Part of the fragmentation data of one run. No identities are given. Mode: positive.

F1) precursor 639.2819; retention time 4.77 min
strong (>30%): 622.312 566.251 510.189
medium (5-30%): 621.310 509.185 565.248 454.127 453.123 279.115 336.181 335.177 223.052
weak (<5%): 280.118 271.206 272.209 224.055

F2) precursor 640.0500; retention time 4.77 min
strong (>30%): 622.313 510.189
medium (5-30%): 566.251 623.319 509.185 454.125 223.052 336.181
weak (<5%): 565.247 279.114 453.122 280.118 335.177 272.208 224.055

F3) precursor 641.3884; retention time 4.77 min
strong (>30%): 624.320
medium (5-30%): 512.194 568.257 511.190 623.317 567.254
weak (<5%): 510.189 455.128

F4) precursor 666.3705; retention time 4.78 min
strong (>30%): 666.368 621.310
medium (5-30%): 509.185
weak (<5%): 565.257

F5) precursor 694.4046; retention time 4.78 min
strong (>30%): 694.401
medium (5-30%): 579.532 621.304 74.096
weak (<5%): 509.193 645.333 627.328 509.171 184.077 625.156

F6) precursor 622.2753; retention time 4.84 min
strong (>30%): 510.188 566.251 509.184
medium (5-30%): 454.126 223.052 453.123 565.247 279.115 335.177 336.181 280.118 272.209 224.055 271.205 433.153 434.157 397.060 215.143

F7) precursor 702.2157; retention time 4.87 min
strong (>30%): 702.215 355.070 371.103 429.085 445.120
medium (5-30%): 341.021 667.174 281.051 223.063 297.086 267.000 299.059 359.026 285.011 184.074 644.290 463.132 415.057

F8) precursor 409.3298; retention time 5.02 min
strong (>30%): 149.023 150.026 392.288
medium (5-30%): 409.330 167.032 280.162 168.035 71.089 151.077
weak (<5%): 247.178 163.077 265.174 191.105 262.156 113.135 165.092 57.074 227.174

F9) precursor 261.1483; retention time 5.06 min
strong (>30%): 98.976 177.012
medium (5-30%): 178.011 141.040 99.975 160.035 159.032 158.996 159.999 140.002

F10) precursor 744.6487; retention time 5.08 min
strong (>30%): 391.285 354.374 184.075
medium (5-30%): 149.020 729.514 354.245 713.487 727.515 662.419 167.029 429.368 685.487 684.586 353.227 713.473 688.404 125.002 279.145

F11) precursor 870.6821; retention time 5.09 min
strong (>30%): 391.284
medium (5-30%): 149.024 445.372 810.474 852.621 279.161 167.035 480.399 676.551 870.674
weak (<5%): 408.314 261.148

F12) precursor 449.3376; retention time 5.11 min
strong (>30%): 59.063 449.337
medium (5-30%): 430.398

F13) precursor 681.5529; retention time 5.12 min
strong (>30%): 681.553 622.480
medium (5-30%): 498.483 639.320
weak (<5%): 583.266 468.472 621.314 474.464 377.097 433.148 561.359 331.128 509.180 621.375 621.413

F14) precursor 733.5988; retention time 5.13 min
strong (>30%): 675.540 184.073
medium (5-30%): 733.591

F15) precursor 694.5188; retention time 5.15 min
strong (>30%): 694.518
medium (5-30%): 579.536 664.975 492.476 474.466
weak (<5%): 654.408 448.782 624.408 280.265 692.302 346.010 357.247 628.406

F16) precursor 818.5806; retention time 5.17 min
strong (>30%): 689.400 633.336
medium (5-30%): 745.463 577.270 219.174 688.391 184.072 800.579 632.335 784.587 576.271 163.111 801.531 758.547 220.176 470.229 759.460 635.468

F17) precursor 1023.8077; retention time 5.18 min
strong (>30%): 697.527 675.540
medium (5-30%): 1023.821 681.541 1005.664 638.459 633.433 184.074
weak (<5%): 901.499 519.495 514.455 1005.647 679.369 963.545

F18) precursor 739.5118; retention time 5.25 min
strong (>30%): 739.514
medium (5-30%): 680.440 503.293 444.216
weak (<5%): 184.072 162.955 521.325 556.446 462.231

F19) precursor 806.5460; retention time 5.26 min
strong (>30%): 184.073 661.479 621.430 650.445
medium (5-30%): 550.352 724.546 665.471 606.411 537.350 222.091 537.328 541.486 354.134 537.372 748.549 166.066 653.422 720.527

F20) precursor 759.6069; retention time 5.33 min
strong (>30%): 701.559 184.073

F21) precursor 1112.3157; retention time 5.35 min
strong (>30%): 1112.300 723.551 712.548
medium (5-30%): 723.528 724.542 702.564 701.555 988.370 664.472 701.578 664.496
weak (<5%): 184.067 707.561

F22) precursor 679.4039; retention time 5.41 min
strong (>30%): 679.399
medium (5-30%): 621.343 184.075 59.062
weak (<5%): 186.078 185.080

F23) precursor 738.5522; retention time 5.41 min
strong (>30%): 721.516 545.495 184.069
medium (5-30%): 421.292 431.344 703.525
weak (<5%): 165.134

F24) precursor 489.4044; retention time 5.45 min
strong (>30%): 489.404
medium (5-30%): 59.062 431.351
weak (<5%): 487.841 167.066

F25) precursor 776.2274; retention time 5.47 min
strong (>30%): 184.073 776.230 371.100
medium (5-30%): 355.069 429.087 445.120 281.052 185.076 503.106 341.016 519.135 223.062
weak (<5%): 741.195 299.068 359.031 86.097 267.002 297.080

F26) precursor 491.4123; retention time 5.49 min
strong (>30%): 491.418 59.062
medium (5-30%): 60.061 433.364

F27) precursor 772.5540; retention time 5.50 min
strong (>30%): 772.547
medium (5-30%): 184.073 712.543
weak (<5%): 712.493 711.563 711.519 653.468 652.464 713.493 631.537 124.996 737.500

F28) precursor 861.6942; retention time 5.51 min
strong (>30%): 774.566 414.267 413.266 415.204 415.273 861.695 431.356 843.622
medium (5-30%): 184.073 601.512 844.559 519.491 471.359 415.244 843.595 518.493 470.369 801.497

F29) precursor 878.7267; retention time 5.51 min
strong (>30%): 431.350 601.520
medium (5-30%): 432.356 861.532 184.072
weak (<5%): 878.721 861.646 861.701

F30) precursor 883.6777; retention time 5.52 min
strong (>30%): 453.335 883.664
medium (5-30%): 824.582 763.467 823.573 825.581 437.197 823.494 184.073 187.037 568.328 689.554 431.344 431.363
weak (<5%): 689.529 419.326

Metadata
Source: Homo sapiens
Time: visit 1
Material: plasma
Clinical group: metabolic syndrome
Project: Metabolomics Workbench ST000663 - GNPS - Metabolic Syndrome Plasma Lipidomics
